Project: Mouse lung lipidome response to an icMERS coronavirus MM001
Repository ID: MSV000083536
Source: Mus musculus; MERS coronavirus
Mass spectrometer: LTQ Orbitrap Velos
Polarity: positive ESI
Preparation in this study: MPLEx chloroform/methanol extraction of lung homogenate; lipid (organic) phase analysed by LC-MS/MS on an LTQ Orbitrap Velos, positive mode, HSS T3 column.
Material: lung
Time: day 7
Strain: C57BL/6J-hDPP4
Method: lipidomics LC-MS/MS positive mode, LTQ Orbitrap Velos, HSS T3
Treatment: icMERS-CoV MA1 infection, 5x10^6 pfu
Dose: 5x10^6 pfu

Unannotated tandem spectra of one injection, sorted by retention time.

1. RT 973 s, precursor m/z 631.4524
166.1718 = 9, 167.1247 = 7, 184.1413 = 5, 246.1532 = 15, 247.1524 = 6, 297.2898 = 16, 315.3277 = 11, 317.1234 = 5, 389.4143 = 67, 469.4266 = 14, 519.4551 = 5, 526.4982 = 7, 544.5692 = 10, 545.5873 = 6, 546.5934 = 7, 573.4778 = 73, 575.4367 = 6, 612.7488 = 7, 613.5043 = 100, 614.4849 = 16, 622.4205 = 5, 623.0300 = 6

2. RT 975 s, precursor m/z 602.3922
417.4330 = 3, 494.7464 = 3, 503.0574 = 21, 544.5490 = 100, 585.5651 = 16, 594.1502 = 55

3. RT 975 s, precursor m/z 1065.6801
104.1071 = 71, 105.1104 = 12, 184.0733 = 100, 185.0770 = 16, 186.0774 = 4, 258.1101 = 2, 502.3286 = 3, 503.3319 = 5, 504.3347 = 3, 520.3393 = 16, 521.3428 = 23, 522.3456 = 13, 526.3286 = 3, 527.3320 = 4, 528.3342 = 3, 544.3400 = 14, 545.3431 = 23, 546.3455 = 15

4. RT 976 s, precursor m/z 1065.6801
502.4705 = 11, 503.4445 = 15, 504.5224 = 6, 520.4733 = 73, 521.4681 = 84, 522.4656 = 32, 526.4617 = 10, 527.4618 = 13, 528.4633 = 5, 534.4729 = 4, 535.5196 = 6, 544.4833 = 75, 545.4725 = 100, 546.4513 = 42, 558.5024 = 6, 559.4833 = 7, 623.5653 = 21, 624.5618 = 35, 625.5415 = 15, 647.5826 = 21, 648.5680 = 38, 649.5609 = 17

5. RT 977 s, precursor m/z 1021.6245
454.7725 = 4, 502.4980 = 29, 520.4657 = 100, 537.5129 = 4, 543.4255 = 4, 544.6051 = 28, 605.5350 = 6, 617.7095 = 5, 723.2120 = 7, 835.8652 = 7, 854.6600 = 4, 880.9535 = 5, 923.9414 = 6, 925.5530 = 10, 939.5398 = 7, 961.9556 = 12, 980.5503 = 4, 990.2882 = 4, 1001.0450 = 3, 1003.8021 = 5, 1005.0028 = 7, 1012.1361 = 5

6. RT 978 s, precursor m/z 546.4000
104.1072 = 59, 105.1104 = 17, 121.0649 = 35, 133.0860 = 100, 147.0805 = 11, 149.0961 = 4, 165.0910 = 40, 177.1120 = 24, 184.0733 = 98, 185.0769 = 35, 186.0776 = 19, 191.1060 = 4, 193.1230 = 3, 209.1171 = 20, 247.2057 = 44, 273.2210 = 5, 291.2321 = 71, 315.1808 = 4, 335.2581 = 6, 403.2329 = 14, 528.3357 = 10, 529.3721 = 4

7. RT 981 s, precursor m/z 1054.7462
97.1011 = 2, 99.1168 = 2, 111.1172 = 3, 113.0595 = 3, 117.0910 = 17, 131.0703 = 8, 133.0859 = 100, 175.0963 = 5, 177.1121 = 23, 183.2099 = 2, 184.0714 = 3, 221.1383 = 3, 885.9108 = 2

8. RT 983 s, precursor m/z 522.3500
104.1071 = 54, 105.1103 = 17, 106.1109 = 2, 184.0732 = 100, 185.0768 = 38, 186.0774 = 27, 339.2799 = 2, 504.3346 = 12, 522.3453 = 25

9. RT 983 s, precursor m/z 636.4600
90.0631 = 17, 121.0648 = 26, 122.0682 = 10, 133.0859 = 100, 134.0893 = 33, 135.0899 = 11, 147.0805 = 13, 148.0838 = 6, 149.0960 = 8, 165.0909 = 23, 166.0943 = 11, 177.1118 = 17, 178.1153 = 11, 184.0731 = 20, 209.1174 = 6, 210.1202 = 6, 247.2057 = 27, 248.2088 = 23, 249.2119 = 14, 291.2319 = 34, 292.2351 = 42, 293.2384 = 30

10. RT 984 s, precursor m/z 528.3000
385.3360 = 5, 386.3752 = 6, 387.3452 = 29, 468.3654 = 3, 508.4076 = 3, 510.3958 = 100

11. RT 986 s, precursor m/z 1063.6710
104.1071 = 70, 124.9999 = 2, 184.0732 = 100, 258.1099 = 3, 502.3286 = 8, 520.3391 = 39, 526.3287 = 8, 544.3396 = 37

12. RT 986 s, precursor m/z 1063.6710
502.4821 = 13, 520.4954 = 93, 526.4382 = 14, 534.4512 = 7, 544.4329 = 100, 545.1022 = 5, 558.4941 = 8, 623.5670 = 34, 647.5869 = 35
